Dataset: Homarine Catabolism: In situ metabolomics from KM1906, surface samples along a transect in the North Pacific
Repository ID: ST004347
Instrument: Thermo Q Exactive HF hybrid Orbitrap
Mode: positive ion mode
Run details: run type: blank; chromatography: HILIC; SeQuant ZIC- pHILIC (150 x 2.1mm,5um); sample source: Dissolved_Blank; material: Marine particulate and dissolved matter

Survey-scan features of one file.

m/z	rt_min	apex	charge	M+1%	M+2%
128.071	3.03	2.2e4	-	-	-
191.053	3.03	1.9e4	-	-	-
552.871	3.05	2.1e4	-	-	-
182.118	3.05	1.9e4	-	-	-
216.123	3.05	1.9e4	-	-	-
251.223	3.06	1.7e4	-	-	-
104.037	3.08	1.9e4	-	-	-
401.887	3.08	1.7e4	-	-	-
213.113	3.08	1.5e4	-	-	-
355.934	3.08	1.5e4	-	-	-
291.105	3.09	3.5e4	-	-	-
156.044	3.09	2.9e4	-	-	-
153.127	3.09	1.6e4	-	-	-
309.116	3.09	1.5e4	-	-	-
241.003	3.09	1.4e4	-	-	-
137.107	3.11	2.4e4	-	-	-
234.134	3.11	1.8e4	-	-	-
113.079	3.12	2.7e4	-	-	-
334.310	3.12	1.4e4	-	-	-
93.104	3.14	3.2e4	-	-	-
123.081	3.14	1.6e4	-	-	-
126.066	3.15	2.0e4	-	-	-
227.310	3.15	1.7e4	-	-	-
432.238	3.17	1.5e4	-	-	-
366.373	3.17	1.5e4	-	-	-
171.055	3.19	1.7e4	-	-	-
112.112	3.19	1.7e4	-	-	-
212.165	3.19	1.5e4	-	-	-
126.074	3.20	2.1e4	-	-	-
138.091	3.20	1.8e4	-	-	-
131.162	3.20	1.8e4	-	-	-
482.405	3.20	1.5e4	-	-	-
186.066	3.22	3.0e4	-	-	-
153.066	3.22	2.2e4	-	-	-
273.254	3.22	1.9e4	-	-	-
536.166	3.23	3.2e4	-	-	-
262.144	3.23	2.1e4	-	-	-
246.243	3.26	1.8e4	-	-	-
399.394	3.26	1.5e4	-	-	-
100.040	3.26	1.5e4	-	-	-
151.050	3.28	6.9e4	-	-	-
278.903	3.28	2.9e4	-	-	-
227.306	3.28	1.8e4	-	-	-
148.051	3.28	1.7e4	-	-	-
139.050	3.30	5.2e4	-	-	-
248.186	3.31	1.5e4	-	-	-
394.352	3.33	1.6e4	-	-	-
134.081	3.34	2.2e4	-	-	-
275.277	3.34	1.9e4	-	-	-
401.887	3.34	1.5e4	-	-	-
201.066	3.34	1.5e4	-	-	-
185.092	3.36	2.0e4	-	-	-
153.127	3.36	1.7e4	-	-	-
185.154	3.36	1.7e4	-	-	-
121.053	3.38	4.9e4	-	-	-
425.267	3.39	2.1e4	-	-	-
227.212	3.39	1.8e4	-	-	-
198.112	3.39	1.5e4	-	-	-
96.056	3.41	4.2e4	-	-	-
113.071	3.41	2.6e4	-	-	-
117.102	3.41	2.3e4	-	-	-
106.065	3.41	2.1e4	-	-	-
136.076	3.41	1.8e4	-	-	-
65.027	3.41	1.5e4	-	-	-
85.051	3.42	3.8e4	-	-	-
137.057	3.42	2.2e4	-	-	-
97.051	3.42	1.9e4	-	-	-
126.128	3.42	1.8e4	-	-	-
153.077	3.42	1.7e4	-	-	-
304.175	3.42	1.6e4	-	-	-
104.037	3.42	1.5e4	-	-	-
384.358	3.44	3.6e4	-	-	-
123.055	3.44	2.4e4	-	-	-
127.112	3.44	1.8e4	-	-	-
460.269	3.44	1.7e4	-	-	-
302.305	3.44	1.7e4	-	-	-
150.128	3.44	1.6e4	-	-	-
186.149	3.44	1.5e4	-	-	-
121.059	3.45	2.8e4	-	-	-
284.295	3.45	2.3e4	-	-	-
208.108	3.45	1.9e4	-	-	-
166.107	3.45	1.6e4	-	-	-
258.279	3.45	1.6e4	-	-	-
157.122	3.45	1.5e4	-	-	-
150.112	3.47	3.0e4	-	-	-
159.030	3.47	2.6e4	-	-	-
335.106	3.47	2.3e4	-	-	-
108.045	3.47	2.1e4	-	-	-
130.006	3.47	1.9e4	-	-	-
109.065	3.47	1.9e4	-	-	-
148.039	3.47	1.8e4	-	-	-
135.055	3.47	1.7e4	-	-	-
150.091	3.47	1.7e4	-	-	-
159.022	3.47	1.5e4	-	-	-
73.040	3.47	1.5e4	-	-	-
134.096	3.47	1.5e4	-	-	-
215.164	3.47	1.5e4	-	-	-
121.053	3.48	3.6e4	-	-	-
126.055	3.48	2.0e4	-	-	-
152.034	3.48	1.7e4	-	-	-
288.253	3.48	1.5e4	-	-	-
179.064	3.50	2.4e4	-	-	-
264.159	3.50	2.1e4	-	-	-
194.997	3.50	2.0e4	-	-	-
204.123	3.50	1.6e4	-	-	-
104.107	3.50	1.5e4	-	-	-
316.284	3.51	2.0e4	-	-	-
358.234	3.51	1.5e4	-	-	-
121.040	3.53	2.8e4	-	-	-
164.034	3.53	2.1e4	-	-	-
170.154	3.53	1.9e4	-	-	-
113.046	3.53	1.6e4	-	-	-
154.123	3.53	1.6e4	-	-	-
208.170	3.55	2.2e4	-	-	-
144.081	3.55	1.9e4	-	-	-
211.097	3.55	1.8e4	-	-	-
185.154	3.55	1.8e4	-	-	-
112.112	3.55	1.7e4	-	-	-
84.045	3.55	1.7e4	-	-	-
198.095	3.55	1.6e4	-	-	-
197.154	3.56	1.7e4	-	-	-
202.107	3.56	1.6e4	-	-	-
200.071	3.58	2.5e4	-	-	-
158.096	3.59	2.4e4	-	-	-
255.075	3.59	1.8e4	-	-	-
416.373	3.59	1.7e4	-	-	-
182.027	3.59	1.5e4	-	-	-
165.066	3.61	5.1e4	-	-	-
84.058	3.61	3.7e4	-	-	-
136.112	3.61	2.0e4	-	-	-
355.934	3.63	2.0e4	-	-	-
166.050	3.64	4.7e4	-	-	-
396.916	3.64	3.9e4	-	-	-
158.081	3.64	2.1e4	-	-	-
128.143	3.64	2.0e4	-	-	-
128.071	3.64	2.0e4	-	-	-
193.095	3.66	2.1e4	-	-	-
213.093	3.66	1.5e4	-	-	-
157.086	3.67	2.0e4	-	-	-
130.065	3.67	1.5e4	-	-	-
127.050	3.69	4.1e4	-	-	-
126.044	3.69	3.0e4	-	-	-
145.097	3.70	2.3e4	-	-	-
288.253	3.70	1.5e4	-	-	-
129.091	3.72	1.8e4	-	-	-
262.238	3.72	1.7e4	-	-	-
173.128	3.72	1.7e4	-	-	-
366.373	3.72	1.6e4	-	-	-
217.061	3.73	3.2e4	-	-	-
428.275	3.73	2.3e4	-	-	-
109.065	3.73	1.6e4	-	-	-
83.086	3.73	1.6e4	-	-	-
164.107	3.73	1.5e4	-	-	-
125.037	3.75	3.6e4	-	-	-
119.061	3.75	2.5e4	-	-	-
358.234	3.75	1.9e4	-	-	-
246.243	3.75	1.9e4	-	-	-
275.277	3.75	1.8e4	-	-	-
284.295	3.75	1.7e4	-	-	-
159.999	3.76	3.5e4	-	-	-
227.201	3.76	2.3e4	-	-	-
183.102	3.76	2.3e4	-	-	-
322.910	3.76	1.9e4	-	-	-
209.154	3.76	1.7e4	-	-	-
175.050	3.78	5.0e4	-	-	-
71.069	3.78	2.7e4	-	-	-
438.379	3.78	2.1e4	-	-	-
366.051	3.78	2.1e4	-	-	-
216.159	3.78	1.7e4	-	-	-
162.066	3.78	1.6e4	-	-	-
315.301	3.80	4.8e4	-	-	-
136.039	3.80	2.5e4	-	-	-
99.068	3.80	2.1e4	-	-	-
227.301	3.80	2.0e4	-	-	-
411.109	3.80	1.9e4	-	-	-
116.035	3.80	1.7e4	-	-	-
401.887	3.80	1.7e4	-	-	-
228.123	3.80	1.5e4	-	-	-
304.176	3.80	1.5e4	-	-	-
186.149	3.81	1.7e4	-	-	-
104.037	3.81	1.6e4	-	-	-
153.077	3.81	1.5e4	-	-	-
161.005	3.84	6.5e4	-	-	-
199.054	3.84	1.8e4	-	-	-
104.107	3.84	1.5e4	-	-	-
126.046	3.86	1.8e4	-	-	-
88.022	3.87	1.8e4	-	-	-
334.310	3.87	1.7e4	-	-	-
356.279	3.87	1.7e4	-	-	-
374.020	3.87	1.6e4	-	-	-
416.373	3.87	1.6e4	-	-	-
288.253	3.87	1.5e4	-	-	-
437.346	3.87	1.5e4	-	-	-
474.894	3.89	3.6e4	-	-	-
117.041	3.91	2.5e4	-	-	-
72.045	3.91	2.3e4	-	-	-
218.936	3.92	2.1e4	-	-	-
202.217	3.92	1.9e4	-	-	-
399.891	3.92	1.8e4	-	-	-
316.188	3.92	1.6e4	-	-	-
